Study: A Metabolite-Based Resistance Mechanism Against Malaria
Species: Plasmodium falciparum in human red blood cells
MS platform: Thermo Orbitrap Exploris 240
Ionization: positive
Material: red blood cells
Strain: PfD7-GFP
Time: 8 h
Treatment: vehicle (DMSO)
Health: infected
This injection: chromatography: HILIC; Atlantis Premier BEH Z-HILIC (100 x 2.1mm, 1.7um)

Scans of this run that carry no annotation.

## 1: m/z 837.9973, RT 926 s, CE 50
110.0710 <100>
120.0804 <66>
185.1592 <41>
211.1096 <33>

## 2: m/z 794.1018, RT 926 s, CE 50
84.0803 <84>
120.8695 <97>
436.8315 <100>
455.7608 <84>

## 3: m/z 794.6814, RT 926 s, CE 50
86.0963 <91>
110.0716 <100>
112.5554 <64>
228.4282 <70>

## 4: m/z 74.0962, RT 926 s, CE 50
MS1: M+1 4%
46.0650 <10>
74.0964 <100>

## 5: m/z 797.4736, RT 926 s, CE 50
400.1646 <29>
445.2146 <24>
467.1883 <52>
527.7995 <26>
553.3085 <38>
554.2997 <26>
593.3264 <32>
636.8452 <28>
637.3386 <31>
654.3566 <100>
655.3597 <37>
656.3675 <28>
726.3878 <27>
749.4413 <40>
750.4202 <26>
767.4483 <74>
768.4465 <29>
791.4102 <24>

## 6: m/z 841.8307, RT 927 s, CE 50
412.2209 <26>
467.1876 <31>
524.2476 <35>
536.2914 <31>
538.2280 <24>
553.3112 <51>
593.3350 <30>
637.3458 <27>
654.3574 <87>
655.3562 <43>
656.3658 <36>
742.4163 <23>
750.4308 <27>
767.4365 <100>
768.4393 <48>
772.4283 <32>
820.4809 <25>
839.0605 <30>

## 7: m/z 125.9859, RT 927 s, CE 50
42.8749 <45>
46.1882 <44>
63.7595 <53>
79.4537 <54>
84.9603 <73>
108.0447 <100>

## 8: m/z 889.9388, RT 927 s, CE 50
524.2480 <28>
553.3101 <30>
595.3313 <27>
621.3553 <28>
654.3588 <75>
655.3709 <28>
682.4289 <24>
767.4465 <100>
772.4262 <31>
807.4543 <26>
866.4978 <46>

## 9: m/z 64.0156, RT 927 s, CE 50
41.5105 <80>
49.6845 <100>
52.5748 <97>

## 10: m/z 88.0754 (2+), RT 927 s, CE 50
43.0178 <25>
58.9174 <11>
70.0650 <62>
70.8347 <11>
82.2071 <11>
88.0756 <100>
107.5493 <12>
116.9044 <10>
125.8587 <10>
132.8798 <11>
154.3220 <14>

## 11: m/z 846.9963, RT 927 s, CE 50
410.1641 <71>
428.7639 <66>
654.3597 <100>
717.1370 <72>
831.1414 <77>

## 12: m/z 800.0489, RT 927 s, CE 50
733.7606 <100>
797.4305 <80>

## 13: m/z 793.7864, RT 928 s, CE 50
94.0032 <100>
107.8560 <65>
665.3345 <79>

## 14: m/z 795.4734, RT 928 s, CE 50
84.0808 <57>
110.0715 <100>
197.8249 <47>
423.8790 <49>
449.4536 <44>
556.0816 <45>

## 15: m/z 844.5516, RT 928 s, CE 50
459.2328 <100>
467.2747 <86>
563.9053 <92>
668.3497 <89>

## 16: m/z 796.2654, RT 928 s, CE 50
416.4201 <69>
767.4541 <100>

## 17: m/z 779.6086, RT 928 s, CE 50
408.3761 <70>
411.8583 <72>
422.7227 <78>
431.1024 <100>
431.2392 <78>
442.4296 <75>
454.4770 <84>
519.6491 <75>
529.6459 <86>
542.5153 <70>
548.8022 <85>
552.4058 <73>
596.3325 <86>
653.0565 <92>
659.9102 <90>
777.4201 <84>

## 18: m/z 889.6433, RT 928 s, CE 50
433.4239 <77>
443.3093 <83>
458.5430 <82>
469.0813 <93>
469.3312 <88>
471.6534 <94>
475.1048 <87>
530.9965 <79>
544.1461 <96>
552.8561 <80>
554.9481 <82>
592.4197 <92>
670.1733 <84>
696.1647 <84>
732.9471 <83>
736.1016 <82>
776.2018 <100>
887.4730 <80>

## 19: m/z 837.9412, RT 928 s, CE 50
110.0713 <100>
113.9952 <57>
123.8074 <58>
145.1939 <61>
228.4141 <63>
263.5965 <64>
745.6974 <61>

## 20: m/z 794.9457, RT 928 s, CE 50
110.0715 <100>
114.5129 <75>
154.0751 <84>
158.6116 <78>
228.4301 <97>
439.2021 <83>

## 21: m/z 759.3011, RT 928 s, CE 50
402.8203 <92>
614.0911 <100>

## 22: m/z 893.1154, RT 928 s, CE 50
470.1913 <49>
615.8784 <44>
654.3636 <100>
876.4958 <44>

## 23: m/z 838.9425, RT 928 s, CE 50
110.0709 <100>
120.0804 <33>
129.1022 <37>
136.0758 <26>

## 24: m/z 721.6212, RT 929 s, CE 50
1476.5140 <100>
2151.6699 <98>
3324.3315 <86>
3578.5349 <84>
3891.5876 <93>

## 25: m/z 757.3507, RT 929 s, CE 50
405.2215 <25>
493.2604 <24>
496.2615 <21>
538.2344 <24>
553.3102 <23>
654.3587 <100>

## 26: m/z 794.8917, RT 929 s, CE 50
84.0809 <100>
84.5765 <74>
266.5616 <66>
453.1159 <77>

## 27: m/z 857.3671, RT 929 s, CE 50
578.2413 <100>

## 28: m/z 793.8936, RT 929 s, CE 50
86.0961 <97>
110.0715 <100>
125.8436 <61>
398.1553 <72>
509.2018 <74>
596.7769 <83>

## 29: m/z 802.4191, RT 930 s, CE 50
408.1178 <100>

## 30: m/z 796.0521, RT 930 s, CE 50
403.3677 <94>
404.4945 <81>
406.0624 <90>
425.6058 <90>
442.6567 <86>
458.7453 <83>
483.5700 <97>
494.2171 <95>
537.3525 <78>
550.4183 <87>
561.9077 <89>
571.2870 <97>
587.7868 <89>
616.2902 <86>
624.3912 <78>
716.6695 <96>
744.0283 <100>
746.0513 <84>

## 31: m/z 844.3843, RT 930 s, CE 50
488.0243 <81>
654.3456 <100>

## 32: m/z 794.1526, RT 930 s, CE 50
84.0805 <71>
110.0711 <100>
167.0817 <61>
237.0311 <67>
348.9741 <62>
526.9490 <65>

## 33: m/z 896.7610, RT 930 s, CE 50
654.3489 <83>
767.4384 <100>
768.4411 <53>

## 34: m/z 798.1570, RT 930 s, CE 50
448.8242 <100>

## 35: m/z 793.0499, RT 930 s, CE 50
110.0714 <100>
121.6632 <86>
193.2724 <93>
259.1754 <100>

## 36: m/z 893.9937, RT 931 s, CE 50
421.3809 <68>
654.3654 <100>
692.7231 <69>
693.4015 <74>
891.8142 <99>

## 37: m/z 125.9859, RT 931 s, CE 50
84.9595 <49>
87.0740 <41>
88.9912 <43>
108.0444 <100>

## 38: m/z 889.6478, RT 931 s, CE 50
488.2672 <93>
525.4138 <97>
703.5027 <100>

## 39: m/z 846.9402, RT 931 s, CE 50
654.3535 <100>
837.5228 <78>

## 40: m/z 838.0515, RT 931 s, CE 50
93.0448 <95>
192.1781 <94>
598.5821 <97>
727.8328 <82>
835.9839 <100>

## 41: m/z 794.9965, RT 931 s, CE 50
110.0713 <100>
127.8579 <57>
137.0518 <57>
293.6783 <71>
431.3084 <61>

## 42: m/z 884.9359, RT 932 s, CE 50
110.0713 <100>
120.0812 <34>
129.1026 <37>
146.1126 <12>

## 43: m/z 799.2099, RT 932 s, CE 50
781.6478 <100>

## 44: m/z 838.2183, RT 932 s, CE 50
514.4624 <100>

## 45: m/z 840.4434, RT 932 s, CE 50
403.6737 <29>
627.3178 <34>
654.3581 <73>
665.3687 <35>
767.4448 <100>
772.4211 <59>
772.9296 <38>
820.4877 <38>
835.3095 <34>

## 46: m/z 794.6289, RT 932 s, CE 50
109.3213 <69>
110.0715 <100>
141.8117 <78>
228.4273 <77>

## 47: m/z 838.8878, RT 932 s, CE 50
110.0712 <100>
120.0810 <64>
129.1022 <66>
316.8730 <30>
502.9489 <31>
664.0688 <34>

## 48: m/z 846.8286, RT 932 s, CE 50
655.3556 <85>
767.4467 <100>

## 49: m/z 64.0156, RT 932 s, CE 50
43.5819 <100>
60.3891 <92>

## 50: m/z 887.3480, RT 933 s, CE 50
405.8038 <76>
414.2495 <86>
421.4162 <78>
421.9598 <76>
422.1729 <88>
433.5986 <78>
493.6346 <85>
497.5769 <85>
572.6367 <84>
636.2100 <90>
642.8461 <81>
679.8023 <83>
714.5730 <100>
761.4292 <73>

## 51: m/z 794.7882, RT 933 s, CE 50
110.0711 <100>
248.2610 <57>
262.0031 <55>
500.5523 <54>
558.1735 <72>
636.2394 <53>

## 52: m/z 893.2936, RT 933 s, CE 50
466.2825 <59>
553.3050 <66>
654.3536 <100>
741.4026 <55>
866.5175 <56>
891.0085 <98>

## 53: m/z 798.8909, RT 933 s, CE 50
433.6095 <70>
553.3085 <100>
654.3571 <74>

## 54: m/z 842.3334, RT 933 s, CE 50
654.3564 <100>
794.4462 <90>

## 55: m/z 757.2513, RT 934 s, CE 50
466.2732 <56>
467.1856 <73>
553.3154 <72>
654.3654 <100>

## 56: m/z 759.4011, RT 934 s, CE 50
492.8330 <88>
505.6687 <79>
510.7528 <73>
594.3134 <100>
637.1150 <76>
646.7206 <75>
654.3755 <79>
656.3754 <89>
657.8495 <73>
674.8519 <87>
702.8245 <85>

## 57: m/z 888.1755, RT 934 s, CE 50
458.5912 <78>
552.0818 <100>
656.3613 <89>
833.1460 <100>

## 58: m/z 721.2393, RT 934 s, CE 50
721.5389 <100>
1139.7087 <95>
5137.8462 <95>

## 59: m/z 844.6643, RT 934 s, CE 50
608.9532 <81>
654.3643 <89>
775.8007 <100>

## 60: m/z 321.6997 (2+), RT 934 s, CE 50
70.0287 <36>
70.0651 <100>
71.4094 <16>
84.0805 <85>
85.0586 <17>
127.0499 <83>
129.1024 <71>
147.1141 <17>
155.0460 <17>
228.4302 <30>
272.5856 <17>
389.6712 <16>
471.3267 <35>

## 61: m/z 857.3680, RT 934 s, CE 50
574.3036 <89>
814.6281 <100>

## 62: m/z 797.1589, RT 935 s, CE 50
467.1889 <38>
524.2499 <24>
538.2258 <33>
553.3118 <43>
636.8533 <22>
637.3157 <20>
654.3558 <100>
655.3576 <32>
656.3657 <32>
693.3844 <20>
749.4421 <42>
763.4297 <20>
767.4421 <91>
768.4474 <30>
772.4263 <36>
772.9211 <26>
773.4188 <25>
797.1660 <25>

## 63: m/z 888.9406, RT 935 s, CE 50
110.0709 <100>
129.1026 <23>
228.4281 <24>

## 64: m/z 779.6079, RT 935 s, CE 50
518.5289 <100>

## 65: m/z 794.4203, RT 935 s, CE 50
106.0878 <81>
107.0542 <91>
159.0898 <100>
281.8416 <76>
610.6263 <92>

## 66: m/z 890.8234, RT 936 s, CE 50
400.1625 <27>
466.2776 <24>
467.1905 <33>
524.2471 <26>
553.3115 <45>
554.2969 <23>
637.3361 <24>
654.3567 <78>
655.3596 <38>
749.4443 <34>
767.4413 <100>
768.4442 <42>
772.4272 <27>
772.9265 <28>
791.4141 <28>
813.4255 <27>
820.4820 <30>
866.5120 <36>

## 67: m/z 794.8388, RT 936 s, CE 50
84.0808 <54>
105.8556 <46>
110.0718 <100>
110.0818 <44>
488.3250 <45>
598.4308 <49>

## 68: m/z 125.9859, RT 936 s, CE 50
41.4895 <41>
84.9599 <59>
94.5781 <44>
106.4928 <34>
108.0444 <100>

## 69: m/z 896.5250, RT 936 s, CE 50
654.3543 <83>
767.4395 <100>
840.7741 <62>
853.1965 <70>

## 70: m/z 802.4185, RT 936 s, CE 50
802.3778 <100>
1615.5381 <75>
1744.5298 <75>

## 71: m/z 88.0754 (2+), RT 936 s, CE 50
43.0179 <23>
61.3832 <11>
70.0650 <58>
88.0755 <100>
90.2665 <10>
94.7919 <11>
165.2561 <11>

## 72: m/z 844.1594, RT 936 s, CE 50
405.2285 <50>
437.4370 <41>
442.6573 <40>
654.3604 <66>
682.3937 <46>
767.4429 <100>
806.8683 <47>

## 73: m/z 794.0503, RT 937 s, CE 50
93.9440 <88>
110.0716 <93>
222.8262 <100>
271.7763 <85>
281.8688 <95>
284.0813 <86>
429.6689 <100>

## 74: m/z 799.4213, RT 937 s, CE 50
654.3585 <100>
671.6308 <67>
